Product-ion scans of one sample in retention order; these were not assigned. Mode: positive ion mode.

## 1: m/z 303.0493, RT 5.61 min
strong (>30%): 188.9985
medium (5-30%): 85.0629 156.0192 197.0570
weak (<5%): 132.0772 169.0254 190.0012 190.9906 207.0098

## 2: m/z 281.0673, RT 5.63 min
strong (>30%): 102.9652
medium (5-30%): 73.0099 85.0632 99.0243 103.9725 104.9599 111.0241 145.0106
weak (<5%): 67.0535 79.0539

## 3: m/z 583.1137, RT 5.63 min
strong (>30%): 188.9987 197.0584 303.0490
medium (5-30%): 85.0637 156.0186 175.0759 273.2170 274.2245 302.9951 304.0547

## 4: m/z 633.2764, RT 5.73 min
strong (>30%): 263.0572 585.1305 633.2772
medium (5-30%): 129.0528 147.0618 323.0787 344.0839 423.0795 426.1178 543.1241

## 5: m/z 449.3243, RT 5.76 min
strong (>30%): 253.1925 271.2035
medium (5-30%): 147.1143 173.1298 254.1961 272.2071 289.2124 449.3262
weak (<5%): 145.0980 273.2075

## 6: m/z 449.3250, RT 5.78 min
strong (>30%): 253.1922 271.2036 272.2065
medium (5-30%): 147.1133 173.1313 254.1966 289.2144 449.3256
weak (<5%): 145.0993 161.1289

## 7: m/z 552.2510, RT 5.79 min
strong (>30%): 263.0586 345.0943 423.0788 552.2501
medium (5-30%): 261.0280 279.0374 321.0476 363.0561 441.0902 525.1149

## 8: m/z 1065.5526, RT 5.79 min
strong (>30%): 433.3299
medium (5-30%): 129.0518 147.0624 271.2039 289.2137 309.1161 415.3192 434.3334 579.3884 595.3837

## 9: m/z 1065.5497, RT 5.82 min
strong (>30%): 136.0739 147.0637 271.2025 433.3295 595.3856
medium (5-30%): 163.0554 289.2109 309.1152 434.3359 579.3883

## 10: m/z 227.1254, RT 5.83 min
strong (>30%): 155.0313 156.0388 170.0546 227.1252
medium (5-30%): 113.0211 127.0364 169.0470 183.0625
weak (<5%): 152.0451 157.0429

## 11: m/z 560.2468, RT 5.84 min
strong (>30%): 263.0579 353.0905 560.2477
medium (5-30%): 253.1915 261.0269 271.2024 279.0362 344.0858 363.0588 423.0783

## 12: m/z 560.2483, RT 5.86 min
strong (>30%): 263.0572 353.0901 560.2476
medium (5-30%): 219.0146 253.1939 261.0255 271.2025 344.0826 363.0584 423.0787

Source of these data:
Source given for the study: food metagenome
MS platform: maXis
Sample: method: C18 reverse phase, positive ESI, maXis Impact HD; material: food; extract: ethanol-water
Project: GFOP - Food - Plate1-26;28
Repository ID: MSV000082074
